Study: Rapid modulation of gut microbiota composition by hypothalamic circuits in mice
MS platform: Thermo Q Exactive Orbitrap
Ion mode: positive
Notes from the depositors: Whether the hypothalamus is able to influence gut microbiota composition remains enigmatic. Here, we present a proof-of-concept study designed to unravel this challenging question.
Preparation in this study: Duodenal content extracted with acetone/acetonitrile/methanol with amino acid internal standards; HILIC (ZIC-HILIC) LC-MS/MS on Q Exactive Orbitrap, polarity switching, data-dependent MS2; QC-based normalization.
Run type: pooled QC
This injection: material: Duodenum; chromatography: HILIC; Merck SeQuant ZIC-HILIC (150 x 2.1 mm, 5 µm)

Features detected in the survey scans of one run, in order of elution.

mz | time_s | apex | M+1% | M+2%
242.9253 | 703 | 8.9e4 | - | -
121.9744 | 703 | 5.1e4 | - | -
230.0956 | 706 | 8.0e5 | - | -
64.0184 | 706 | 3.7e5 | - | -
64.0021 | 706 | 3.5e5 | - | -
105.0471 | 706 | 2.5e5 | - | -
64.0197 | 706 | 1.6e5 | - | -
105.0702 | 706 | 1.5e5 | - | -
90.9728 | 706 | 1.5e5 | - | -
90.9718 | 706 | 1.4e5 | - | -
217.1045 | 706 | 1.2e5 | - | -
64.0117 | 706 | 1.2e5 | - | -
74.0713 | 706 | 9.4e4 | - | -
476.3060 | 706 | 5.0e4 | - | -
327.0149 | 709 | 1.1e6 | - | -
369.0067 | 709 | 2.1e5 | - | -
347.0250 | 709 | 1.0e5 | - | -
175.9542 | 709 | 9.3e4 | - | -
178.9926 | 709 | 7.7e4 | - | -
209.9459 | 709 | 5.8e4 | - | -
169.0582 | 712 | 3.1e5 | - | -
325.0428 | 712 | 1.0e5 | - | -
342.0692 | 712 | 6.5e4 | - | -
104.0706 | 715 | 1.1e6 | - | -
62.0603 | 715 | 1.0e6 | - | -
79.0431 | 715 | 6.2e5 | - | -
77.0427 | 715 | 4.8e5 | - | -
114.0621 | 715 | 3.6e5 | - | -
146.1651 | 715 | 2.9e5 | - | -
236.1490 | 715 | 1.3e5 | - | -
175.1074 | 715 | 1.2e5 | - | -
92.0706 | 715 | 1.0e5 | - | -
147.0844 | 715 | 7.9e4 | - | -
109.0761 | 715 | 6.1e4 | - | -
98.0713 | 715 | 5.9e4 | - | -
159.1127 | 715 | 5.4e4 | - | -
172.0967 | 715 | 3.0e4 | - | -
117.0658 | 719 | 5.9e5 | - | -
191.1026 | 719 | 5.8e5 | - | -
166.0533 | 719 | 4.5e5 | - | -
374.2030 | 719 | 2.6e5 | - | -
245.0119 | 719 | 1.7e5 | - | -
89.0709 | 719 | 1.3e5 | - | -
77.0364 | 719 | 1.3e5 | - | -
139.0865 | 719 | 1.0e5 | - | -
360.1875 | 719 | 1.0e5 | - | -
153.0657 | 719 | 6.1e4 | - | -
217.1545 | 719 | 5.8e4 | - | -
333.1764 | 719 | 5.4e4 | - | -
105.1103 | 719 | 3.9e4 | - | -
75.0756 | 719 | 3.1e4 | - | -
177.0246 | 722 | 9.9e5 | - | -
150.0138 | 722 | 8.3e5 | - | -
116.0342 | 722 | 1.9e5 | - | -
87.0553 | 722 | 1.8e5 | - | -
76.0569 | 722 | 5.3e4 | - | -
341.1814 | 722 | 3.6e4 | - | -
60.0559 | 722 | 3.4e4 | - | -
88.0393 | 725 | 4.3e5 | - | -
203.1025 | 725 | 3.7e5 | - | -
367.1431 | 725 | 1.9e5 | - | -
81.0421 | 725 | 1.4e5 | - | -
190.0475 | 725 | 5.1e4 | - | -
143.1179 | 725 | 4.1e4 | - | -
136.0869 | 725 | 3.8e4 | - | -
156.1018 | 725 | 3.5e4 | - | -
115.0632 | 728 | 6.6e5 | - | -
67.0418 | 728 | 5.2e5 | 5 | -
84.0574 | 728 | 4.8e5 | - | -
348.0700 | 728 | 4.2e5 | 13 | -
178.0086 | 728 | 3.5e5 | - | -
139.0552 | 728 | 3.5e5 | - | -
173.0209 | 728 | 2.2e5 | - | -
216.9847 | 728 | 1.4e5 | - | -
152.0220 | 728 | 1.1e5 | - | -
347.1923 | 728 | 9.7e4 | - | -
112.0870 | 728 | 9.4e4 | - | -
90.0588 | 728 | 8.0e4 | - | -
434.2242 | 728 | 7.3e4 | - | -
96.0573 | 728 | 7.2e4 | - | -
758.5682 | 728 | 7.1e4 | 56 | -
119.0815 | 728 | 5.4e4 | - | -
195.0029 | 728 | 5.3e4 | - | -
121.0811 | 728 | 4.9e4 | - | -
327.1657 | 728 | 4.6e4 | - | -
153.1021 | 728 | 3.2e4 | - | -
114.0704 | 732 | 4.1e5 | - | -
114.0627 | 732 | 4.1e5 | - | -
244.1290 | 732 | 2.9e5 | - | -
568.2909 | 732 | 2.4e5 | - | -
150.0760 | 732 | 2.4e5 | - | -
226.9513 | 732 | 1.9e5 | - | -
90.0580 | 732 | 1.8e5 | - | -
114.0331 | 732 | 1.4e5 | - | -
349.1715 | 732 | 1.3e5 | - | -
120.1018 | 732 | 1.2e5 | - | -
507.2405 | 732 | 1.1e5 | - | -
363.1875 | 732 | 1.0e5 | - | -
512.2577 | 732 | 9.9e4 | - | -
388.2536 | 732 | 9.0e4 | - | -
95.0634 | 732 | 5.5e4 | - | -
118.0749 | 732 | 4.0e4 | - | -
123.0917 | 732 | 3.9e4 | - | -
388.3051 | 732 | 3.8e4 | - | -
144.1383 | 732 | 3.4e4 | - | -
369.2632 | 732 | 3.4e4 | - | -
299.1825 | 732 | 3.4e4 | - | -
373.3135 | 732 | 3.3e4 | - | -
130.0975 | 735 | 4.8e5 | - | -
221.1130 | 735 | 3.8e5 | - | -
115.0502 | 735 | 4.4e4 | - | -
420.2087 | 738 | 6.5e4 | - | -
390.1978 | 738 | 3.8e4 | - | -
134.0711 | 738 | 3.7e4 | - | -
126.0914 | 738 | 3.5e4 | - | -
204.0978 | 741 | 4.8e5 | - | -
84.0574 | 741 | 4.3e5 | - | -
319.1609 | 741 | 4.1e5 | - | -
249.1077 | 741 | 2.1e5 | - | -
485.3580 | 741 | 9.8e4 | - | -
148.9934 | 741 | 9.2e4 | - | -
243.1826 | 741 | 6.7e4 | - | -
432.2798 | 741 | 6.1e4 | - | -
349.0540 | 741 | 5.5e4 | - | -
171.0957 | 741 | 4.0e4 | - | -
75.0553 | 744 | 2.1e5 | - | -
132.0655 | 744 | 2.0e5 | - | -
437.1334 | 744 | 1.4e5 | - | -
75.0634 | 744 | 8.4e4 | - | -
99.0553 | 744 | 8.1e4 | - | -
78.0460 | 744 | 6.4e4 | - | -
190.1262 | 744 | 4.6e4 | - | -
228.1956 | 744 | 4.5e4 | - | -
123.9408 | 744 | 4.0e4 | - | -
185.0920 | 744 | 3.2e4 | - | -
75.0571 | 747 | 2.1e5 | - | -
107.9669 | 747 | 1.8e5 | - | -
205.0819 | 747 | 1.7e5 | - | -
121.0761 | 747 | 7.3e4 | - | -
360.1871 | 747 | 6.4e4 | - | -
425.2502 | 747 | 5.8e4 | - | -
83.0517 | 747 | 5.1e4 | - | -
114.0765 | 747 | 4.6e4 | - | -
126.1278 | 747 | 4.2e4 | - | -
118.0652 | 747 | 4.1e4 | - | -
137.0709 | 747 | 4.0e4 | - | -
127.0502 | 747 | 3.9e4 | - | -
123.0967 | 747 | 3.9e4 | - | -
100.0505 | 747 | 3.3e4 | - | -
247.1650 | 751 | 1.6e5 | - | -
230.1133 | 751 | 1.3e5 | - | -
81.0417 | 751 | 1.2e5 | - | -
430.3023 | 751 | 1.0e5 | - | -
435.2710 | 751 | 7.4e4 | - | -
302.0631 | 751 | 5.2e4 | - | -
155.0751 | 751 | 4.7e4 | - | -
170.1175 | 751 | 3.0e4 | - | -
123.0552 | 754 | 6.7e5 | - | -
170.0923 | 754 | 5.7e5 | - | -
138.0913 | 754 | 5.4e5 | 8 | -
640.4390 | 754 | 4.4e5 | - | -
522.2028 | 754 | 3.1e5 | - | -
204.0866 | 754 | 2.0e5 | - | -
333.1399 | 754 | 1.3e5 | - | -
144.0808 | 754 | 1.0e5 | - | -
306.1290 | 754 | 7.3e4 | - | -
133.0990 | 754 | 6.2e4 | - | -
131.1179 | 754 | 6.1e4 | - | -
161.1072 | 754 | 5.9e4 | - | -
115.0725 | 754 | 5.7e4 | - | -
158.1175 | 754 | 5.6e4 | - | -
569.3262 | 754 | 5.1e4 | - | -
215.1389 | 754 | 4.9e4 | - | -
142.0499 | 754 | 4.8e4 | - | -
106.0685 | 754 | 4.7e4 | - | -
175.1163 | 754 | 4.3e4 | - | -
114.1276 | 754 | 4.2e4 | - | -
388.1823 | 754 | 4.2e4 | - | -
128.1433 | 754 | 4.1e4 | - | -
105.0699 | 754 | 3.9e4 | - | -
103.0543 | 754 | 3.8e4 | - | -
175.1104 | 754 | 3.8e4 | - | -
155.0926 | 754 | 3.3e4 | - | -
87.0998 | 754 | 3.2e4 | - | -
167.0836 | 754 | 3.2e4 | - | -
141.1134 | 757 | 1.1e6 | - | -
90.0913 | 757 | 8.2e5 | 5 | -
84.0574 | 757 | 4.9e5 | - | -
401.2867 | 757 | 4.1e5 | 17 | -
114.0622 | 757 | 3.7e5 | - | -
113.0709 | 757 | 2.5e5 | - | -
114.0986 | 757 | 1.5e5 | - | -
372.3103 | 757 | 1.3e5 | - | -
84.0443 | 757 | 1.3e5 | - | -
93.0651 | 757 | 8.2e4 | - | -
110.0598 | 757 | 8.2e4 | - | -
114.0741 | 757 | 7.6e4 | - | -
110.0713 | 757 | 6.6e4 | - | -
155.0814 | 757 | 6.2e4 | - | -
786.5985 | 757 | 5.5e4 | - | -
130.1226 | 757 | 5.1e4 | - | -
155.1178 | 757 | 5.0e4 | - | -
152.1070 | 757 | 5.0e4 | - | -
86.0236 | 757 | 4.9e4 | - | -
158.0924 | 757 | 4.6e4 | - | -
256.1751 | 757 | 3.7e4 | - | -
533.3250 | 757 | 3.5e4 | - | -
404.2062 | 757 | 3.1e4 | - | -
504.3177 | 757 | 3.0e4 | - | -
106.0499 | 760 | 8.4e5 | - | -
498.3397 | 760 | 4.1e5 | 23 | -
260.0268 | 760 | 3.4e5 | - | -
129.1022 | 760 | 2.3e5 | - | -
114.0729 | 760 | 8.5e4 | - | -
305.1451 | 760 | 4.9e4 | - | -
129.0768 | 760 | 4.8e4 | - | -
469.2225 | 760 | 3.8e4 | - | -
144.0767 | 760 | 3.1e4 | - | -
782.5672 | 760 | 3.1e4 | - | -
125.0822 | 760 | 2.9e4 | - | -
173.1285 | 760 | 2.9e4 | - | -
198.0526 | 763 | 5.5e5 | - | -
122.0812 | 763 | 4.0e5 | - | -
453.2817 | 767 | 7.2e5 | 24 | -
248.1238 | 767 | 2.6e5 | - | -
146.0923 | 767 | 2.0e5 | - | -
610.3558 | 767 | 1.2e5 | - | -
249.6733 | 767 | 1.2e5 | - | -
489.2297 | 767 | 9.6e4 | - | -
227.1444 | 767 | 6.8e4 | - | -
469.2767 | 767 | 4.4e4 | - | -
83.0711 | 767 | 3.1e4 | - | -
234.1083 | 770 | 4.9e5 | - | -
314.1230 | 770 | 4.9e5 | - | -
83.0579 | 770 | 4.6e5 | - | -
114.0696 | 770 | 3.6e5 | - | -
276.1187 | 770 | 3.0e5 | - | -
60.0811 | 770 | 1.9e5 | - | -
278.1344 | 770 | 1.3e5 | - | -
511.2125 | 770 | 1.2e5 | - | -
179.1035 | 770 | 1.0e5 | - | -
470.3335 | 770 | 8.7e4 | - | -
407.2649 | 770 | 8.2e4 | - | -
451.2661 | 770 | 7.5e4 | - | -
382.2445 | 770 | 6.8e4 | - | -
96.0573 | 770 | 6.7e4 | - | -
282.2787 | 770 | 5.6e4 | - | -
212.1491 | 770 | 5.6e4 | - | -
85.0761 | 770 | 5.5e4 | - | -
112.0758 | 770 | 4.5e4 | - | -
116.0664 | 770 | 3.8e4 | - | -
90.0323 | 770 | 3.7e4 | - | -
154.0862 | 770 | 3.2e4 | - | -
137.0458 | 773 | 1.2e6 | - | -
123.0552 | 773 | 7.6e5 | - | -
522.2029 | 773 | 6.9e5 | - | -
114.0624 | 773 | 4.3e5 | - | -
136.0617 | 773 | 3.0e5 | - | -
148.0968 | 773 | 2.9e5 | - | -
527.1581 | 773 | 2.8e5 | - | -
102.0913 | 773 | 2.6e5 | - | -
66.0340 | 773 | 2.5e5 | - | -
113.1073 | 773 | 1.2e5 | - | -
372.1873 | 773 | 8.9e4 | - | -
306.2787 | 773 | 7.6e4 | - | -
168.0768 | 773 | 6.7e4 | - | -
356.3517 | 773 | 6.1e4 | - | -
335.1557 | 773 | 5.8e4 | - | -
142.0612 | 773 | 4.8e4 | - | -
300.2011 | 773 | 4.7e4 | - | -
95.0562 | 773 | 4.7e4 | - | -
262.1031 | 773 | 4.6e4 | - | -
226.0119 | 773 | 4.2e4 | - | -
602.2717 | 773 | 4.2e4 | - | -
171.0764 | 773 | 3.7e4 | - | -
133.0737 | 773 | 3.2e4 | - | -
206.1175 | 773 | 2.9e4 | - | -
177.0869 | 776 | 7.0e5 | - | -
142.1226 | 776 | 9.4e4 | - | -
415.2908 | 776 | 7.4e4 | - | -
228.1283 | 776 | 6.8e4 | - | -
90.0579 | 776 | 5.4e4 | - | -
192.1018 | 776 | 3.9e4 | - | -
85.0607 | 776 | 3.1e4 | - | -
310.1129 | 776 | 3.0e4 | - | -
218.1134 | 780 | 1.2e6 | - | -
207.0975 | 780 | 8.9e5 | 9 | -
350.7335 | 780 | 4.2e5 | 36 | -
240.0952 | 780 | 4.1e5 | - | -
252.1440 | 780 | 1.4e5 | - | -
114.0343 | 780 | 1.3e5 | - | -
81.0471 | 780 | 1.2e5 | - | -
659.3872 | 780 | 4.9e4 | - | -
153.0658 | 780 | 4.5e4 | - | -
133.0607 | 783 | 9.9e5 | - | -
266.1595 | 783 | 5.7e5 | 12 | -
142.9480 | 783 | 3.6e5 | - | -
358.2081 | 783 | 2.8e5 | - | -
700.4603 | 783 | 2.7e5 | - | -
343.2084 | 783 | 1.6e5 | - | -
517.7744 | 783 | 1.5e5 | 70 | -
139.0502 | 783 | 7.6e4 | - | -
457.2763 | 783 | 7.2e4 | - | -
180.9897 | 783 | 6.0e4 | - | -
234.9564 | 783 | 4.6e4 | - | -
80.9480 | 783 | 4.4e4 | - | -
114.0554 | 783 | 4.3e4 | - | -
136.0967 | 783 | 4.3e4 | - | -
68.0451 | 783 | 3.7e4 | - | -
380.1535 | 783 | 3.6e4 | - | -
376.3205 | 783 | 3.3e4 | - | -
74.0601 | 786 | 8.4e5 | - | -
169.0971 | 786 | 7.5e5 | 8 | -
114.0629 | 786 | 3.3e5 | - | -
258.1099 | 786 | 3.1e5 | - | -
439.2660 | 786 | 2.0e5 | 24 | -
235.0923 | 786 | 1.7e5 | - | -
164.9300 | 786 | 7.3e4 | - | -
415.1928 | 786 | 5.6e4 | - | -
158.1540 | 786 | 4.5e4 | - | -
262.9066 | 786 | 4.3e4 | - | -
414.1976 | 786 | 4.3e4 | - | -
151.0866 | 786 | 4.0e4 | - | -
437.1752 | 786 | 3.9e4 | - | -
782.5673 | 786 | 3.1e4 | - | -
137.0458 | 789 | 1.0e6 | - | -
90.0913 | 789 | 8.9e5 | - | -
227.1249 | 789 | 7.8e5 | - | -
204.0979 | 789 | 3.4e5 | - | -
152.0705 | 789 | 1.7e5 | - | -
430.3022 | 789 | 1.4e5 | - | -
319.1244 | 789 | 1.0e5 | - | -
183.9746 | 789 | 6.9e4 | - | -
209.9459 | 789 | 6.7e4 | - | -
158.9219 | 789 | 6.5e4 | - | -
419.2424 | 789 | 6.1e4 | - | -
123.9408 | 789 | 5.5e4 | - | -
240.9248 | 789 | 5.1e4 | - | -
444.3174 | 789 | 4.7e4 | - | -
227.9254 | 789 | 4.6e4 | - | -
330.0724 | 789 | 4.1e4 | - | -
186.9810 | 789 | 4.0e4 | - | -
199.0012 | 789 | 3.5e4 | - | -
506.4923 | 789 | 3.4e4 | - | -
248.1238 | 792 | 6.5e5 | - | -
401.2868 | 792 | 1.7e5 | - | -
387.2710 | 792 | 1.1e5 | - | -
469.2769 | 792 | 8.0e4 | - | -
81.0481 | 792 | 5.6e4 | - | -
89.0791 | 792 | 5.5e4 | - | -
370.0518 | 792 | 3.3e4 | - | -
104.1070 | 796 | 6.3e5 | - | -
126.0219 | 796 | 1.4e5 | - | -
204.1231 | 796 | 4.7e4 | - | -
373.2805 | 799 | 2.9e5 | 20 | -
601.3344 | 799 | 9.6e4 | - | -
96.0573 | 799 | 5.8e4 | - | -
60.0809 | 802 | 2.0e5 | - | -
484.3238 | 802 | 8.7e4 | - | -
138.0579 | 802 | 7.7e4 | - | -
92.0368 | 802 | 5.9e4 | - | -
84.0574 | 805 | 7.1e5 | - | -
86.0712 | 805 | 2.5e5 | - | -
118.0894 | 805 | 6.5e4 | - | -
81.0254 | 805 | 5.7e4 | - | -
98.9822 | 805 | 5.6e4 | - | -
95.0239 | 805 | 3.6e4 | - | -
104.1070 | 808 | 1.1e6 | 6 | -
794.2978 | 808 | 8.0e5 | - | -
67.0418 | 808 | 5.7e5 | - | -
553.1683 | 808 | 3.8e5 | - | -
86.0964 | 808 | 2.6e5 | - | -
131.0814 | 808 | 2.2e5 | - | -
166.0263 | 808 | 1.8e5 | - | -
166.0617 | 808 | 1.7e5 | - | -
64.7772 | 808 | 1.6e5 | - | -
82.0527 | 808 | 1.4e5 | - | -
221.0182 | 808 | 1.3e5 | - | -
443.5882 | 808 | 1.1e5 | - | -
665.7475 | 808 | 1.1e5 | - | -
358.0348 | 808 | 9.2e4 | - | -
537.6965 | 808 | 7.7e4 | - | -
71.0711 | 808 | 6.9e4 | - | -
173.1285 | 808 | 6.1e4 | - | -
114.0552 | 808 | 5.5e4 | - | -
190.1260 | 808 | 5.2e4 | - | -
166.0973 | 808 | 4.0e4 | - | -
308.0902 | 812 | 5.8e5 | - | -
382.2259 | 812 | 4.0e5 | 52 | -
258.2172 | 812 | 3.2e5 | - | -
371.1686 | 812 | 3.1e5 | - | -
117.0657 | 812 | 2.0e5 | - | -
387.2960 | 812 | 2.0e5 | - | -
110.0201 | 812 | 1.2e5 | - | -
159.1129 | 812 | 4.0e4 | - | -
83.0630 | 815 | 6.9e5 | 13 | -
266.1596 | 815 | 4.4e5 | - | -
138.1025 | 815 | 4.3e5 | - | -
515.3546 | 815 | 2.6e5 | - | -
83.0800 | 815 | 2.3e5 | - | -
